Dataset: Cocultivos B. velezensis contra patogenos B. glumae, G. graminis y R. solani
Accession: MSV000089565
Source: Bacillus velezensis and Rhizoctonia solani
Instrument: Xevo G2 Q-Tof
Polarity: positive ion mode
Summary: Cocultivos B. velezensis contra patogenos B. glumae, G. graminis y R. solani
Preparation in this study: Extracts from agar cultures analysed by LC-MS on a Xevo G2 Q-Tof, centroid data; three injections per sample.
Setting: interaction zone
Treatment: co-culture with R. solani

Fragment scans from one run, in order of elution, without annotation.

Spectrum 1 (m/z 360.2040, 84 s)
77.0412	71
79.0571	150
103.0579	614
104.0616	67
105.0730	55
107.0520	213
131.0529	86
168.0853	585
169.0902	98
170.1003	92
212.1491	999
213.1519	117
316.1370	125
360.2024	205

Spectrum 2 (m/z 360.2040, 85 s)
77.0420	62
79.0573	155
103.0578	536
104.0605	67
107.0528	201
131.0542	70
168.0858	495
169.0917	38
170.1001	93
182.1011	42
212.1488	999
213.1524	125
316.1406	72
360.2040	200

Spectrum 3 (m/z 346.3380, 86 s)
60.0479	502
67.0588	419
79.0581	719
81.0728	502
91.0576	478
93.0708	743
95.0891	603
168.0986	449
280.3039	449
282.3246	482
292.3082	794
298.3203	876
299.3244	440
310.3140	999

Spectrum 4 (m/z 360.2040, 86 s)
77.0429	100
79.0566	103
84.0492	70
103.0581	663
107.0528	203
131.0524	52
168.0859	584
169.0907	77
170.1026	76
182.1059	41
212.1491	999
213.1526	178
316.1389	59
360.2041	232

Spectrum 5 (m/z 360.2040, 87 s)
79.0562	117
84.0491	130
91.0565	81
103.0582	451
107.0528	163
131.0539	145
132.0531	85
168.0849	767
169.0887	225
170.0993	167
212.1502	999
213.1610	81
316.1375	79
360.2092	111

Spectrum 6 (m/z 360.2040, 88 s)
77.0428	124
103.0578	717
106.0495	75
107.0550	116
131.0571	114
144.0506	71
168.0856	341
169.0922	113
170.1011	112
182.1055	102
212.1481	999
226.0918	103
316.1405	126
360.2043	161

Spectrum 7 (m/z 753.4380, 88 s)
70.0680	365
84.0476	319
86.0995	270
102.0591	320
115.0901	999
136.0803	740
169.1444	155
198.1288	173
203.1084	168
226.1245	806
231.1008	159
247.1195	205
249.1665	304
620.3140	215

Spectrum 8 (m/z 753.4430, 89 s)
70.0692	269
84.0479	280
86.1001	213
91.0577	144
102.0588	252
115.0908	688
136.0790	803
198.1268	175
226.1252	999
247.1159	217
249.1646	306
264.1515	167
268.2694	210
523.2683	153

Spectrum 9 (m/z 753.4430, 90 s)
70.0684	673
84.0478	363
86.1009	285
102.0577	409
115.0907	999
136.0791	756
198.1283	227
203.1111	217
226.1261	946
227.1261	243
249.1646	296
268.2608	203
412.2261	215
675.4366	197

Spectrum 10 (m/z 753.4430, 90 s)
84.0495	331
86.0988	244
102.0574	380
115.0900	937
136.0795	620
137.0812	170
198.1253	203
226.1227	999
231.1032	246
233.1265	197
245.1214	168
246.1408	197
268.2701	342
274.1303	207

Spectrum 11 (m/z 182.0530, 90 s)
94.0329	196
107.0402	203
108.0507	124
115.0572	999
127.0605	126
128.0686	314
129.0747	243
134.0528	263
136.0437	179
140.0492	178
141.0604	143
154.0721	130
167.0546	88
168.0731	112

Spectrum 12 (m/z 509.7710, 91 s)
84.0485	70
85.0636	53
91.0567	60
100.1144	116
111.0464	84
136.0799	227
170.1580	999
182.1608	217
198.1536	473
198.2265	151
209.1678	99
210.1532	240
297.2521	51
314.2863	106

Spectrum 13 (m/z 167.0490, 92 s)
66.0389	365
76.0232	116
78.0300	111
78.0403	254
82.0056	197
88.0302	111
91.0587	120
94.0332	999
96.9606	118
104.0172	429
115.0569	103
121.0485	170
122.0269	582
141.0588	172

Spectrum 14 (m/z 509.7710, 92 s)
88.1159	118
100.1141	106
128.0739	54
136.0798	135
152.1478	88
170.1585	999
171.1621	201
182.1597	208
198.1544	690
198.2253	64
199.1543	107
209.1695	87
210.1542	175
314.2829	79

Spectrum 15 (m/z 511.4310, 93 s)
82.0684	61
100.1152	257
109.0324	73
111.0487	52
136.0789	95
152.1471	68
170.1583	999
171.1601	84
182.1585	270
198.1537	656
199.1559	62
209.1707	91
210.1558	236
314.2859	80

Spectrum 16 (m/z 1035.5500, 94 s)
136.0792	629
198.2263	999
217.0898	276
233.0993	229
278.1218	489
299.2762	272
337.2467	310
341.2885	385
354.2854	664
410.3027	218
431.1657	245
455.3269	346
721.4217	221
1017.5325	221

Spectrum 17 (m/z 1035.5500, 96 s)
136.0782	383
198.2281	999
240.2295	211
261.0840	210
296.2632	211
325.1125	211
330.1171	215
341.2803	294
347.1458	246
434.1726	201
590.3780	205
982.4830	211
1000.5497	227
1001.5031	327

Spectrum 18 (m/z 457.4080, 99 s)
70.0686	268
88.0775	165
93.0773	154
109.1044	146
112.0769	271
114.0587	204
116.0370	143
116.0733	999
120.0707	142
158.0835	528
169.0864	199
188.9242	204
380.3213	157
398.3576	156

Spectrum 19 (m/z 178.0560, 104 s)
77.0450	278
89.0448	156
103.0384	113
110.0611	105
112.0362	96
118.0694	105
132.0477	999
135.0458	116
136.0409	160
151.0544	85
152.0660	105
160.0487	118
165.0727	154
176.0656	185

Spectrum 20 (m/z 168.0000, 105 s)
90.0375	127
92.0541	167
108.0086	162
109.0125	216
110.0198	71
115.0566	125
124.0250	211
128.0615	70
134.0097	74
135.0190	999
136.0217	378
139.0600	85
141.0727	70
167.9990	265

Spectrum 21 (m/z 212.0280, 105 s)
92.0527	70
108.0074	75
109.0137	182
110.0216	96
122.0106	42
124.0254	185
135.0174	692
136.0239	340
137.0300	33
165.9834	188
167.9979	999
169.0015	83
169.9945	67
194.0133	38

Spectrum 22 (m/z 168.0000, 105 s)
72.0471	104
77.0462	122
90.0367	101
92.0504	285
97.0310	188
106.9998	136
109.0169	240
115.0577	204
124.0254	149
135.0183	999
136.0242	654
140.0567	100
153.0734	103
167.9985	207

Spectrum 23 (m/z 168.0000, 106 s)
83.9370	54
108.0067	205
109.0174	109
110.0215	170
115.0572	51
124.0257	85
135.0187	999
136.0238	323
140.0506	79
152.0666	108
153.0736	52
164.0672	67
166.0789	130
167.9977	107

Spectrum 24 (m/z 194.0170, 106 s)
78.0354	233
94.0321	882
102.0354	249
107.0554	313
108.0032	258
109.0120	232
122.0057	382
122.0290	999
136.0238	254
138.9544	446
165.9817	674
166.9839	409
178.0806	323
179.0915	228

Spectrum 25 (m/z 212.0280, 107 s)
92.0527	78
108.0053	135
109.0145	209
110.0220	86
122.0084	67
124.0259	157
135.0174	654
136.0259	360
165.9821	173
167.9979	999
168.9995	51
169.9949	32
194.0147	46

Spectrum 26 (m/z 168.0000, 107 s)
72.9418	85
77.0408	162
92.0523	186
94.0318	132
108.0067	142
108.0480	123
109.0133	130
115.0615	96
124.0228	81
134.0566	75
135.0194	999
136.0213	222
152.0573	78
166.0685	194

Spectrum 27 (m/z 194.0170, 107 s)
77.0431	83
78.0375	115
94.0311	999
105.0755	142
106.0327	71
108.0083	76
117.0390	78
122.0256	216
135.0185	117
136.0296	68
156.9706	98
165.9842	114
166.9859	76
194.0132	147

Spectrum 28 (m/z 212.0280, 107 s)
92.0535	135
108.0067	125
109.0126	210
110.0211	56
122.0100	34
124.0262	182
134.0085	53
135.0179	661
136.0237	316
165.9833	199
167.9975	999
168.9996	62
169.9928	73
194.0143	65

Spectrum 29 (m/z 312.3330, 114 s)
94.0324	999
95.0907	210
105.0741	155
112.0435	135
122.0269	959
155.9456	287
157.9435	251
159.9451	133
173.9435	163
173.9597	152
175.9552	177
211.8826	266
272.8542	135
282.3552	130

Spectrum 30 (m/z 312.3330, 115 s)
66.0383	129
77.0411	118
91.0543	149
94.0320	769
98.0263	134
122.0272	999
123.0297	135
124.0796	123
155.9485	448
157.9421	356
159.9392	122
173.9582	271
185.9594	196
282.3285	196

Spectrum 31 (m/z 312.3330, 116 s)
94.0318	948
94.1060	70
112.0432	82
122.0284	999
143.9394	59
155.9465	338
157.9446	176
158.9459	82
173.9574	301
175.9562	184
177.9527	85
187.9529	86
229.9466	142
231.9456	51

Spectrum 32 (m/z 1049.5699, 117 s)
136.0779	428
212.2414	999
251.1055	254
260.0988	268
278.1144	287
278.1284	255
313.1189	451
313.2996	430
331.1276	308
396.1562	275
502.2025	245
521.3577	324
633.3983	292
646.3338	282

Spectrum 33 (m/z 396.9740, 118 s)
78.0377	621
94.0323	350
106.0324	78
122.0279	999
141.9708	155
150.0212	236
157.9454	70
159.9752	92
168.0318	87
185.9600	61
187.9535	62
218.9966	159
220.9949	79
229.9538	81

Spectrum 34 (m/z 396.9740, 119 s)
78.0379	705
94.0325	408
122.0281	999
141.9571	130
141.9740	447
143.9712	136
150.0224	424
159.9744	139
168.0345	243
185.9602	131
187.9687	127
218.9944	243
221.0120	175
229.9516	285

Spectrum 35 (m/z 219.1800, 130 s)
91.0576	553
103.0569	255
105.0760	430
115.0564	286
119.0908	612
121.1039	565
128.0681	285
131.0849	396
133.1056	636
145.1045	219
146.1110	257
161.0988	353
203.1507	999
204.1529	428

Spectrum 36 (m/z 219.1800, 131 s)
91.0568	877
105.0752	677
107.0875	276
117.0722	530
119.0896	489
120.0917	393
120.9580	403
121.1046	623
128.0654	361
133.1053	811
143.0914	313
145.1104	381
203.1471	999
219.1827	320

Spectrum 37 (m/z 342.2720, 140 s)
67.0586	100
74.0635	556
79.0566	95
81.0731	220
84.0492	153
91.0598	116
93.0766	272
95.0891	277
102.0590	999
109.1071	160
120.0696	692
134.1021	138
141.9755	87
242.0124	101

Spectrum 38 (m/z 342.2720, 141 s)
74.0636	839
81.0724	167
84.0481	178
91.0610	79
93.0753	105
95.0882	241
102.0584	799
105.0721	131
106.0533	89
107.0530	99
107.0877	122
120.0698	999
121.1058	105
170.0985	104

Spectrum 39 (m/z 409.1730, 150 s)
77.0400	149
91.0563	247
93.0693	114
144.8763	77
165.0580	193
167.9997	116
168.9321	104
169.0157	104
216.1168	85
287.8525	89
298.8037	93
309.8760	85
349.0662	162
409.1725	999

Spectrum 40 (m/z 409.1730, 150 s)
109.1113	83
115.0552	69
152.0755	113
163.0398	86
167.0810	86
168.0941	97
179.0389	82
195.0638	104
198.1501	78
216.0316	92
245.1329	97
247.0962	82
278.1707	70
409.1712	999

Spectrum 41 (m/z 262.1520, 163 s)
145.0672	37
146.1007	33
186.0973	163
187.1045	131
188.1112	48
202.1285	36
203.1360	157
204.1363	32
206.0900	52
232.0999	142
246.1183	999
247.1249	335
248.1257	38
262.1507	313

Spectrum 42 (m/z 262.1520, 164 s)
146.0646	31
146.1014	43
173.0880	36
186.0960	97
187.1044	146
188.1078	43
202.1288	37
203.1353	131
206.0851	56
232.1039	125
246.1185	999
247.1246	281
262.1499	233

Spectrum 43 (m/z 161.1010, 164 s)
77.0430	475
79.0576	99
91.0575	544
103.0573	583
105.0736	511
115.0580	397
117.0729	250
121.0675	473
127.0601	330
128.0665	376
129.0723	113
131.0530	999
145.0694	460
146.0765	529

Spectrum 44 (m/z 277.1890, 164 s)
91.0590	89
123.0475	103
129.0749	75
131.0898	111
132.9075	80
133.9153	120
149.9110	74
163.0803	91
179.1118	999
180.1138	103
217.1637	136
219.1423	127
235.1759	956
236.1767	91

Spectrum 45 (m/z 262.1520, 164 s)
146.0653	53
146.0993	50
186.0965	168
187.1040	156
188.1083	43
202.1290	30
203.1364	168
205.0776	33
206.0863	42
232.1017	138
246.1185	999
247.1251	390
262.1499	330

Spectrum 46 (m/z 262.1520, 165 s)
146.1015	38
186.0952	152
187.1037	151
202.1282	52
203.1354	161
205.0786	45
232.1046	120
246.1185	999
247.1249	268
248.1338	46
262.1508	279

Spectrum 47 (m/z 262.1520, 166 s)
145.0723	32
146.0961	42
186.0959	109
187.1040	173
188.1107	41
202.1277	54
203.1362	159
205.0789	35
206.0882	36
232.1019	141
246.1190	999
247.1250	358
248.1262	43
262.1508	285

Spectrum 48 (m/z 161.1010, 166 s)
77.0413	422
91.0581	390
103.0575	573
105.0732	704
115.0573	510
116.0642	135
117.0722	283
121.0680	519
127.0573	370
128.0647	311
131.0530	999
132.0576	142
145.0690	569
146.0767	408

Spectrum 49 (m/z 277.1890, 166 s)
123.0489	129
129.0731	86
131.0896	71
132.9067	173
133.9126	134
149.9098	123
151.9224	71
167.9211	82
179.1118	966
180.1141	141
217.1658	63
219.1423	197
235.1751	999
236.1793	113

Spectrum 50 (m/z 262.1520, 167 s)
131.0818	34
144.0859	31
146.1019	74
186.0978	154
187.1038	181
188.1102	71
202.1293	45
203.1369	143
205.0765	36
206.0866	54
232.1018	109
246.1185	999
247.1252	387
262.1503	246

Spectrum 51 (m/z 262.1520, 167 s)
145.0713	50
146.0765	44
186.0974	131
187.1035	178
188.1121	37
202.1289	73
203.1349	181
206.0882	66
232.1078	85
233.0999	42
246.1190	999
247.1261	401
248.1350	51
262.1490	353

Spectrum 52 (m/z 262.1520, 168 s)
145.0730	60
145.0945	62
146.1013	53
175.1021	54
186.0969	237
187.1028	148
188.1124	84
202.1275	62
203.1360	77
232.0976	233
246.1178	999
247.1279	327
248.1301	89
262.1524	234

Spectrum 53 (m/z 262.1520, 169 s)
88.0256	95
91.0537	132
117.0672	132
147.0743	137
160.1186	97
186.1012	120
202.1232	119
203.1316	388
206.0898	108
232.1006	142
246.1195	999
247.1209	247
247.1383	166
262.1498	188

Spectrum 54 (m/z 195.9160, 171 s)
71.9335	160
72.9431	97
78.9879	124
91.0570	120
91.0642	100
120.9493	155
120.9578	200
120.9627	118
138.9552	999
139.9568	157
141.0740	115
156.9703	113
168.0353	99
181.1081	107

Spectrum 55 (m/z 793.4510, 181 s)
106.0471	7
199.1125	22
215.1171	9
267.0636	7
267.1405	7
274.0721	9
303.1507	13
350.3137	8
427.2506	9
438.2460	14
493.7228	8
597.7034	7
667.4298	14
793.4479	999

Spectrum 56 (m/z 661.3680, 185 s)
106.0535	18
143.0888	13
171.0683	14
186.0833	12
229.1304	12
230.1057	17
243.1275	14
257.1521	11
287.1478	18
306.9026	11
373.1820	12
393.8521	11
576.9821	11
661.3693	999

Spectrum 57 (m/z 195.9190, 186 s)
65.9966	75
79.0037	79
79.0590	89
85.0276	62
91.0578	135
94.0696	81
116.9785	101
120.9573	387
138.9593	999
139.9538	143
140.9573	115
157.0129	83
165.0706	91
181.0651	75

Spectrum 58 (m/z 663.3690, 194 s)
421.1400	6
501.3098	29
663.3659	999

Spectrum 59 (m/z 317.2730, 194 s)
67.0580	211
69.0747	80
71.0525	74
71.0878	86
79.0550	83
81.0746	396
93.0754	88
95.0882	999
97.0966	114
103.0739	82
109.1045	114
143.9480	88
147.9182	168
203.0947	88

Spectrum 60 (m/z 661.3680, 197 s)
120.0694	19
155.0741	10
179.1420	20
214.1292	7
243.1246	7
244.1203	9
257.1407	7
275.1672	14
347.1771	11
419.2415	9
501.3085	16
502.3145	8
642.3480	13
661.3705	999
